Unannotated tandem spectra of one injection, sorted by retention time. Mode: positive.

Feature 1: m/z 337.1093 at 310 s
113.092; 28.58
132.070; 50.00
143.084; 37.51
149.130; 37.51
178.930; 39.30
187.140; 41.09
203.169; 51.79
204.013; 39.30
226.970; 46.46
246.149; 51.79
247.902; 46.46
250.942; 62.53
257.109; 55.37
266.204; 50.00
279.189; 33.95
289.104; 39.30
294.092; 33.95
301.145; 46.46
313.201; 46.46
319.143; 41.09
330.937; 28.58
331.206; 87.55
332.221; 50.00
335.146; 44.65
335.180; 100.00

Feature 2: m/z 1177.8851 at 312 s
175.151; 1.83
181.123; 1.54
189.163; 1.06
195.138; 2.38
203.178; 1.47
207.139; 1.38
243.210; 1.73
247.167; 1.23
275.202; 1.38
339.270; 3.13
357.279; 100.00
358.283; 19.95
359.286; 3.70
375.291; 10.79
376.292; 2.45
393.298; 2.16
749.575; 2.43
767.588; 1.29
785.593; 31.42
786.597; 16.47
787.602; 5.40
788.594; 1.11

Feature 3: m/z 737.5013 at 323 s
95.014; 3.34
127.109; 3.34
184.073; 3.34
190.910; 3.19
194.996; 4.06
229.134; 3.92
248.102; 3.78
263.042; 5.08
276.974; 3.34
292.203; 3.34
292.909; 3.63
305.006; 3.19
306.256; 5.80
313.212; 3.92
347.168; 3.78
370.130; 3.34
378.965; 3.78
382.991; 3.19
427.011; 3.63
443.903; 4.64
446.023; 3.48
462.112; 3.48
535.035; 3.48
590.202; 3.92
599.004; 3.34
609.615; 3.19
616.569; 3.19
618.251; 3.92
622.035; 3.34
644.220; 3.78
675.897; 3.78
682.898; 3.78
692.095; 4.06
735.457; 4.06
735.585; 10.60
737.502; 100.00

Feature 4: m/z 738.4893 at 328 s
105.003; 36.96
133.024; 47.83
156.133; 52.17
174.055; 54.35
184.078; 100.00
233.048; 45.65
258.036; 56.52
277.182; 41.30
299.250; 50.00
360.851; 65.22
386.868; 41.30
423.211; 43.48
446.318; 39.13
456.919; 45.65
493.447; 45.65
549.957; 60.87
558.167; 52.17
567.185; 58.70
578.107; 73.91
579.501; 50.00
624.384; 54.35
624.701; 50.00
630.883; 45.65
637.093; 50.00
647.871; 39.13
661.446; 39.13
678.091; 67.36
686.328; 43.48
690.340; 52.17
693.594; 39.13
694.875; 45.65
703.047; 39.13
716.656; 54.35
727.741; 39.13
733.066; 43.48
735.558; 47.83

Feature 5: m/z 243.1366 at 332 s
84.961; 6.60
132.962; 7.23
135.082; 8.81
159.122; 7.55
180.001; 5.98
219.034; 6.60
225.112; 9.12
226.159; 5.98
243.136; 100.00

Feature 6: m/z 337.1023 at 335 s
98.991; 3.06
129.998; 2.91
135.014; 3.52
148.999; 2.75
179.055; 4.13
204.999; 3.36
211.061; 3.52
216.876; 3.67
220.995; 5.04
259.127; 3.36
270.216; 3.82
273.135; 2.75
274.894; 3.52
286.997; 3.06
290.013; 3.21
297.943; 2.75
315.348; 5.51
323.231; 2.75
324.263; 6.57
325.952; 4.89
331.221; 10.86
332.221; 4.43
337.104; 100.00

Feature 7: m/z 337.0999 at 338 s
93.071; 3.16
113.063; 4.03
186.988; 3.68
198.187; 2.98
218.899; 3.16
225.887; 3.33
234.890; 4.39
271.984; 5.79
274.985; 4.03
311.689; 4.56
321.311; 4.21
329.930; 2.81
331.205; 3.16
335.268; 3.51
337.104; 100.00

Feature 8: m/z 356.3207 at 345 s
110.094; 12.46
118.919; 8.65
123.119; 9.34
149.081; 6.92
173.008; 7.27
182.136; 7.61
191.179; 9.69
241.028; 5.88
255.217; 15.58
257.151; 10.38
259.160; 8.31
282.288; 6.23
290.284; 10.38
292.927; 8.65
306.902; 9.34
312.269; 8.65
312.294; 7.27
314.299; 8.65
320.296; 100.00
321.294; 6.23
321.327; 10.72
323.057; 10.38
329.201; 5.88
332.210; 7.61
334.165; 11.07
334.668; 12.46
338.045; 6.23
338.259; 8.31
338.307; 46.70
339.315; 15.58
340.323; 5.88
353.194; 6.23

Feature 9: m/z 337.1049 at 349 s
152.875; 3.59
173.007; 4.43
217.064; 5.70
228.976; 4.64
233.028; 5.06
237.855; 8.65
242.728; 6.75
269.109; 5.27
279.206; 6.12
287.130; 8.86
289.133; 5.91
297.105; 4.43
306.062; 3.80
319.219; 3.80
320.285; 4.43
321.297; 4.64
333.201; 7.81
337.106; 100.00

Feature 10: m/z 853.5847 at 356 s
117.077; 2.49
132.101; 1.82
184.074; 3.16
221.063; 1.82
268.152; 2.49
276.095; 2.40
276.846; 2.11
292.067; 2.01
324.786; 1.73
331.212; 1.92
333.069; 1.92
393.885; 2.49
407.057; 1.92
452.965; 1.73
453.030; 2.11
454.301; 3.84
469.013; 2.30
476.281; 1.92
480.101; 2.20
505.290; 1.92
527.173; 1.82
528.943; 2.01
644.992; 3.16
669.043; 2.49
678.841; 1.92
683.859; 3.55
707.043; 1.92
732.844; 1.82
785.628; 1.82
788.930; 1.92
791.078; 2.68
804.030; 1.82
818.974; 2.78
830.994; 2.68
849.556; 2.01
853.586; 100.00

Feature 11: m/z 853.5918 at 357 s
86.098; 3.82
136.120; 4.37
142.019; 3.68
145.023; 3.27
172.955; 4.23
184.067; 2.46
204.084; 2.46
213.108; 3.41
214.875; 3.00
239.942; 3.68
249.014; 3.41
265.101; 4.78
321.050; 2.87
326.890; 4.23
350.981; 3.96
355.210; 4.50
374.240; 2.59
395.750; 4.37
402.942; 2.73
421.241; 4.09
457.266; 2.73
465.092; 2.73
496.173; 3.14
505.350; 2.73
602.030; 3.00
674.332; 3.96
700.801; 2.73
730.526; 4.64
735.128; 2.59
763.926; 3.14
782.772; 3.00
798.316; 3.27
818.101; 3.96
850.617; 2.59
850.655; 2.87
853.588; 100.00

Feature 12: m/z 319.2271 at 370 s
88.038; 7.08
123.047; 6.16
173.093; 5.94
179.143; 5.94
209.887; 5.02
211.108; 3.65
214.865; 6.16
220.905; 5.71
221.105; 5.48
232.063; 6.85
240.099; 3.88
248.182; 4.79
253.740; 4.57
256.970; 6.62
257.118; 4.11
258.874; 4.34
263.017; 5.02
270.881; 6.85
270.918; 5.02
284.967; 5.71
293.167; 4.34
319.224; 100.00

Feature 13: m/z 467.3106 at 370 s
90.977; 7.32
117.097; 5.79
145.108; 8.54
154.942; 5.79
193.071; 7.93
205.070; 5.18
216.060; 8.54
237.096; 9.45
238.016; 6.71
261.087; 6.40
272.218; 9.45
291.057; 5.79
299.130; 9.75
313.280; 8.84
314.146; 7.93
315.233; 9.75
327.678; 9.75
357.024; 8.23
362.170; 8.23
380.207; 6.40
401.276; 7.01
411.337; 4.88
425.233; 7.62
435.291; 6.71
444.237; 5.49
465.252; 6.71
467.310; 100.00

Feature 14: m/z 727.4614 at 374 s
89.057; 2.19
151.983; 2.04
168.858; 1.74
212.118; 2.42
218.909; 2.04
227.173; 2.04
240.195; 1.81
245.062; 1.51
259.113; 1.51
270.950; 2.49
331.167; 1.96
347.206; 1.89
353.950; 1.59
364.133; 2.19
371.985; 1.89
374.867; 1.81
375.204; 1.59
387.090; 2.19
435.177; 2.57
479.237; 2.26
491.370; 1.81
519.320; 1.66
521.582; 2.42
543.513; 1.96
639.960; 2.79
641.031; 1.66
641.343; 2.87
641.377; 1.74
643.625; 1.59
655.374; 2.94
668.295; 1.96
680.369; 1.66
695.005; 1.96
703.170; 2.04
704.543; 2.04
727.464; 100.00

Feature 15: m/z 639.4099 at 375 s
127.036; 2.29
165.128; 2.55
171.065; 2.81
196.052; 1.76
199.088; 2.11
208.031; 1.76
212.963; 2.73
215.090; 2.20
229.015; 2.90
236.238; 2.46
243.125; 2.11
264.278; 2.11
303.186; 1.76
321.216; 1.93
337.099; 2.99
338.101; 1.67
395.015; 1.67
459.248; 2.11
473.877; 3.17
476.075; 2.11
479.167; 1.67
495.509; 1.67
524.680; 1.76
529.446; 2.11
532.939; 1.67
552.718; 1.76
553.289; 3.87
554.303; 2.02
567.434; 1.76
577.423; 1.67
579.379; 2.37
584.057; 2.20
592.988; 2.46
636.424; 2.20
637.186; 2.20
639.413; 100.00

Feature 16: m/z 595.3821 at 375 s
133.087; 3.39
142.057; 3.24
152.892; 5.09
155.012; 5.40
184.065; 4.17
199.094; 3.24
232.891; 5.71
277.112; 3.55
283.008; 4.32
285.178; 3.70
294.234; 4.01
301.142; 3.55
316.053; 3.55
322.208; 4.01
340.188; 4.32
347.161; 3.70
381.015; 3.70
415.220; 5.71
427.208; 2.93
427.238; 4.17
457.211; 3.09
469.000; 2.93
487.131; 3.70
495.067; 5.25
509.268; 12.96
510.277; 4.32
518.322; 2.93
549.389; 3.24
549.815; 5.09
552.048; 3.09
554.663; 3.39
591.340; 3.09
591.930; 3.39
592.483; 3.24
593.374; 3.39
595.378; 100.00

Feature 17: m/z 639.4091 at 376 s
119.084; 1.33
121.068; 1.33
215.098; 1.15
225.108; 1.24
229.100; 1.24
253.024; 1.24
254.975; 1.24
279.043; 1.15
279.104; 1.47
317.004; 1.29
328.198; 1.15
337.095; 1.56
337.227; 1.56
341.214; 1.29
352.968; 1.47
375.244; 1.15
401.119; 1.20
433.715; 1.56
457.140; 1.24
458.656; 1.52
468.237; 1.24
477.252; 1.15
500.710; 1.33
542.525; 1.38
553.282; 2.11
565.103; 1.29
567.623; 1.24
578.004; 1.15
608.362; 1.15
613.794; 1.79
619.029; 1.24
628.892; 1.24
635.627; 1.38
636.472; 2.99
637.522; 3.86
639.408; 100.00

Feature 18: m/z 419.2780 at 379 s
100.978; 2.47
172.064; 1.78
216.973; 1.88
234.022; 2.87
272.017; 2.47
281.254; 2.87
321.135; 3.07
333.144; 1.98
338.878; 2.67
339.224; 10.19
344.048; 2.57
357.141; 2.77
357.231; 6.63
358.240; 1.58
359.090; 2.67
375.201; 2.37
375.250; 3.96
397.229; 1.58
398.193; 1.58
398.221; 2.28
417.228; 3.46
417.286; 2.37
419.277; 100.00

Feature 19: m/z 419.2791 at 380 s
99.988; 5.33
122.026; 6.21
140.034; 9.17
151.040; 5.62
155.007; 5.62
177.086; 6.21
216.969; 6.81
237.151; 6.51
238.156; 7.69
251.252; 8.58
255.204; 7.10
267.140; 8.58
301.212; 8.87
303.200; 8.28
317.195; 5.62
321.136; 5.62
321.212; 5.92
339.216; 25.44
343.187; 6.81
357.195; 5.62
357.233; 55.62
358.239; 4.73
359.239; 5.62
360.237; 5.33
360.268; 7.69
361.225; 5.62
375.240; 17.75
377.006; 9.17
377.185; 5.92
398.251; 5.62
403.279; 5.62
411.809; 5.62
417.755; 7.99
419.273; 100.00

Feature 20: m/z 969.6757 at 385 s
86.097; 4.26
161.827; 6.20
214.125; 3.68
252.252; 5.04
293.008; 5.23
349.263; 3.49
365.149; 5.04
390.173; 3.49
399.040; 5.23
438.308; 3.88
479.352; 3.88
553.211; 3.68
577.238; 4.07
600.106; 5.04
617.064; 5.04
622.025; 5.43
641.791; 3.68
682.964; 3.68
685.062; 4.07
711.575; 7.37
730.983; 4.65
772.690; 4.46
811.379; 4.07
816.935; 4.65
840.269; 4.26
859.750; 4.07
882.694; 6.59
886.119; 6.20
928.403; 4.26
932.025; 5.62
945.970; 4.26
948.109; 4.65
948.511; 4.46
953.615; 6.20
967.910; 3.88
969.665; 100.00

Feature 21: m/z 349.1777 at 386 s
98.977; 8.27
123.043; 5.11
147.003; 8.27
151.147; 4.14
184.078; 6.08
197.002; 6.08
230.136; 6.08
270.065; 4.14
279.120; 4.62
289.913; 6.08
291.052; 5.84
303.087; 6.81
304.266; 3.89
314.820; 4.14
320.277; 11.68
335.383; 5.11
343.289; 8.27
349.173; 100.00

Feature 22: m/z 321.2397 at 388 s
75.058; 6.18
84.081; 5.90
90.953; 8.15
155.107; 5.62
177.004; 5.34
186.923; 5.34
228.972; 7.31
275.060; 5.90
278.810; 7.31
279.127; 5.90
283.975; 4.78
291.119; 11.80
301.207; 5.06
303.132; 6.18
305.237; 7.59
319.137; 4.78
321.240; 100.00

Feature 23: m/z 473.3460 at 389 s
89.063; 6.57
116.066; 7.96
117.093; 6.23
149.099; 6.23
151.019; 11.07
171.014; 10.03
210.907; 9.00
221.153; 10.72
233.110; 8.65
242.986; 5.54
281.818; 11.07
299.156; 6.23
312.218; 6.57
312.266; 6.23
353.192; 9.34
355.226; 7.61
358.241; 7.96
365.168; 9.34
371.235; 10.72
388.855; 7.96
394.771; 6.23
417.076; 6.92
426.232; 11.07
429.100; 10.38
435.077; 6.92
436.744; 11.07
442.052; 6.23
473.348; 100.00

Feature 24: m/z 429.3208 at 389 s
85.032; 7.61
90.976; 3.91
128.011; 3.91
144.100; 4.35
148.099; 4.57
183.053; 4.35
199.114; 10.44
297.124; 5.87
304.098; 6.30
310.961; 4.78
326.906; 4.78
331.689; 5.87
339.292; 5.00
355.215; 7.39
362.436; 5.87
363.227; 3.48
368.307; 5.87
369.189; 8.26
371.190; 11.30
372.185; 3.91
373.220; 4.78
374.056; 6.74
378.878; 3.48
380.869; 4.13
381.058; 6.30
405.990; 5.00
426.360; 9.13
427.306; 3.70
427.361; 5.00
427.768; 3.91
429.318; 100.00

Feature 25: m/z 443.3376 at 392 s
82.064; 6.19
104.108; 9.28
119.975; 5.84
161.966; 5.84
178.963; 6.53
198.973; 6.53
210.051; 8.94
225.040; 10.65
227.842; 8.25
311.250; 7.21
329.194; 12.37
338.899; 9.28
342.225; 6.87
346.866; 5.50
365.053; 13.06
401.073; 6.87
436.523; 10.65
437.461; 7.21
438.673; 7.56
441.234; 9.62
441.351; 8.25
441.392; 16.83
443.333; 100.00

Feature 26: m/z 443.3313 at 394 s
125.097; 3.74
159.109; 4.50
173.005; 5.24
176.139; 3.37
188.070; 3.18
188.130; 3.74
203.942; 5.06
314.862; 4.68
319.222; 4.87
323.255; 5.06
342.138; 3.56
383.004; 4.12
394.310; 4.12
402.276; 3.74
406.882; 3.37
409.059; 4.50
409.231; 3.56
414.876; 3.37
417.668; 4.50
419.066; 3.37
420.321; 6.18
441.364; 3.37
443.333; 100.00

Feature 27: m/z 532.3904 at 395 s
88.039; 6.45
174.096; 8.80
198.963; 4.98
224.833; 4.98
226.928; 5.57
239.161; 4.98
301.024; 5.28
301.096; 7.62
326.163; 5.86
332.944; 7.33
333.045; 6.16
353.111; 5.86
409.223; 4.98
429.161; 4.69
441.015; 7.04
458.215; 7.04
473.262; 5.28
492.984; 6.75
499.184; 7.04
507.939; 6.45
529.367; 5.86
530.145; 5.28
530.256; 7.91
530.371; 8.50
530.881; 8.21
532.392; 100.00

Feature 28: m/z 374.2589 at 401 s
79.050; 7.38
81.073; 6.87
84.012; 6.11
95.088; 4.58
109.028; 10.18
109.101; 8.91
112.031; 15.77
131.003; 6.87
135.118; 7.12
137.131; 5.60
149.055; 4.32
163.024; 5.60
163.147; 8.65
167.023; 7.38
197.118; 5.60
198.078; 6.62
206.126; 5.85
227.136; 7.38
234.010; 4.83
242.940; 5.34
243.143; 37.40
246.230; 6.87
263.240; 12.21
329.107; 7.12
337.205; 28.25
337.281; 5.34
337.383; 7.64
338.216; 4.83
338.732; 8.40
338.989; 5.85
355.194; 4.83
355.293; 6.87
367.028; 7.12
372.212; 6.36
372.275; 5.09
374.256; 100.00

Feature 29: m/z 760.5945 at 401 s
104.107; 3.37
124.101; 2.08
125.000; 4.66
168.040; 2.68
184.073; 100.00
185.055; 4.07
185.077; 7.24
186.076; 2.08
237.975; 2.38
243.886; 2.48
253.127; 1.88
293.200; 1.98
334.242; 2.08
338.149; 2.28
343.188; 1.88
350.888; 1.98
405.019; 1.79
416.793; 1.98
421.249; 2.08
426.314; 3.17
455.204; 1.88
475.183; 3.07
475.267; 2.08
481.717; 4.76
497.024; 1.98
585.215; 2.18
657.266; 1.98
665.617; 1.79
697.085; 3.57
700.761; 2.58
726.980; 3.07
757.549; 2.98
758.225; 2.18
758.572; 6.25
758.807; 1.79
760.584; 38.60

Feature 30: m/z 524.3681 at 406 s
104.107; 6.74
109.100; 6.46
125.001; 5.34
158.965; 6.46
163.073; 6.18
176.138; 7.87
178.999; 6.74
184.071; 100.00
229.198; 5.06
240.151; 8.71
255.205; 6.46
260.074; 9.83
280.298; 6.18
303.262; 9.55
339.288; 9.55
341.266; 5.62
341.308; 39.33
342.302; 10.68
350.377; 5.62
354.296; 6.46
355.297; 5.34
359.252; 5.90
385.759; 5.34
385.787; 8.99
393.232; 7.03
395.296; 8.99
395.780; 6.74
421.290; 14.05
429.723; 9.27
445.282; 8.71
479.011; 6.46
505.416; 7.31
506.339; 5.34
506.363; 7.31
509.393; 6.74
522.381; 7.59

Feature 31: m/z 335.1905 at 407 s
123.116; 63.14
131.001; 44.73
144.897; 68.41
145.019; 52.61
147.005; 78.94
165.024; 76.33
169.020; 57.88
184.992; 78.94
188.988; 86.86
195.031; 76.33
196.985; 68.41
200.966; 47.39
205.031; 57.88
215.107; 57.88
216.040; 50.00
224.017; 100.00
227.039; 52.61
229.156; 89.47
235.018; 52.61
248.020; 55.27
255.161; 52.61
277.062; 57.88
279.062; 50.00
315.105; 73.71
318.204; 47.39
320.235; 55.27
333.143; 86.86
333.326; 89.47

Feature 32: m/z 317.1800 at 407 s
81.071; 15.04
83.048; 10.16
120.022; 9.35
146.997; 8.13
149.023; 11.79
149.063; 34.16
175.035; 8.94
208.061; 11.79
213.088; 9.35
235.086; 7.32
245.099; 6.91
254.064; 6.51
276.202; 9.35
281.227; 10.57
281.247; 9.35
296.744; 8.94
302.256; 16.66
317.178; 100.00

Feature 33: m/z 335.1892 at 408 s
128.980; 25.34
132.002; 33.81
135.053; 52.10
146.995; 25.34
158.011; 46.48
162.965; 29.57
164.999; 28.17
168.923; 30.98
168.997; 23.94
190.041; 33.81
193.103; 30.98
198.998; 25.34
207.013; 25.34
209.162; 29.57
243.045; 28.17
263.236; 46.48
279.086; 23.94
297.085; 25.34
302.206; 23.94
305.194; 36.62
313.220; 39.43
331.120; 30.98
332.850; 22.53
333.149; 100.00
333.191; 59.13
333.235; 28.17
333.281; 33.81
335.190; 61.96

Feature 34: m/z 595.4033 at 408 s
87.044; 4.23
97.085; 4.64
105.091; 3.43
123.116; 5.24
184.073; 3.83
185.022; 3.83
210.902; 3.63
214.030; 3.43
214.182; 4.03
239.153; 4.64
247.030; 4.43
279.234; 5.65
297.124; 6.45
303.167; 4.64
305.180; 3.83
317.138; 4.23
317.182; 32.06
318.174; 12.50
319.199; 3.23
335.013; 3.63
335.111; 7.06
335.190; 100.00
336.189; 22.99
343.193; 3.43
353.304; 3.83
371.240; 4.43
375.132; 3.83
398.198; 4.03
409.376; 5.04
433.240; 3.63
459.168; 3.63
486.979; 3.43
495.296; 4.23
557.294; 3.63
592.516; 4.64
593.635; 3.43

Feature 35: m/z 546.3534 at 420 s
104.105; 7.18
119.083; 9.12
130.051; 7.73
147.116; 5.80
162.110; 7.18
175.132; 6.90
176.997; 4.42
182.906; 4.42
189.982; 5.52
198.010; 9.12
202.028; 7.46
266.138; 6.35
276.060; 6.90
285.097; 7.73
289.133; 7.46
321.283; 6.90
340.304; 4.70
341.309; 7.46
353.267; 6.08
360.890; 8.01
364.231; 4.70
367.193; 5.80
385.229; 6.35
387.016; 5.25
445.271; 5.25
484.317; 4.97
486.102; 5.80
487.280; 53.32
488.293; 16.58
489.278; 8.56
491.757; 6.90
504.154; 4.97
506.172; 9.12
529.481; 8.29
544.344; 8.56
546.360; 100.00

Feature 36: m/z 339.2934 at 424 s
83.088; 4.99
95.082; 6.65
115.957; 4.43
161.096; 5.26
197.063; 6.37
261.026; 8.03
262.048; 8.86
303.297; 6.93
324.900; 6.65
333.185; 5.54
337.107; 100.00
337.166; 6.93
337.344; 5.26

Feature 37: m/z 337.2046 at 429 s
80.949; 23.48
86.991; 21.43
122.063; 25.51
135.045; 26.54
140.987; 95.96
146.999; 20.42
152.979; 24.49
152.997; 24.49
153.012; 24.49
153.994; 19.39
157.987; 18.37
158.021; 42.85
162.992; 19.39
173.001; 29.60
174.991; 39.81
180.993; 24.49
182.064; 19.39
184.006; 28.57
185.009; 25.51
186.996; 18.37
189.004; 31.63
196.983; 23.48
203.043; 19.39
217.015; 41.86
222.069; 18.37
225.036; 18.37
237.043; 23.48
239.058; 28.57
251.061; 23.48
253.049; 20.42
279.076; 19.39
281.182; 29.60
319.204; 66.35
333.132; 30.63
335.168; 100.00
337.202; 97.95

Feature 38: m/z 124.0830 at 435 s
83.062; 100.00

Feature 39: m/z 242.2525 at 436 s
150.133; 74.37
210.225; 46.14
227.084; 100.00
238.760; 41.02

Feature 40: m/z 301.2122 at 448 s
81.073; 4.67
89.029; 5.48
89.060; 4.87
95.087; 7.91
103.075; 4.46
104.078; 8.92
110.105; 5.48
151.146; 3.24
182.168; 4.67
221.223; 3.65
223.093; 5.48
234.060; 4.26
239.243; 6.90
240.125; 4.46
240.243; 12.78
258.252; 20.90
259.257; 3.85
265.119; 4.46
276.263; 11.16
283.128; 4.26
285.231; 4.26
299.337; 4.46
301.211; 100.00

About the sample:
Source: Homo sapiens
Acquired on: impact
Preparation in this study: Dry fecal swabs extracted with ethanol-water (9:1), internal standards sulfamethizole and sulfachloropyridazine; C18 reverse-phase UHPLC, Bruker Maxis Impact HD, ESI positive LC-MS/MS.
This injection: extract: ethanol-water (9:1); method: C18 reverse phase, ESI positive, Maxis Impact HD; clinical group: healthy; time: day 6; material: feces
Data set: Malawi Legume Study
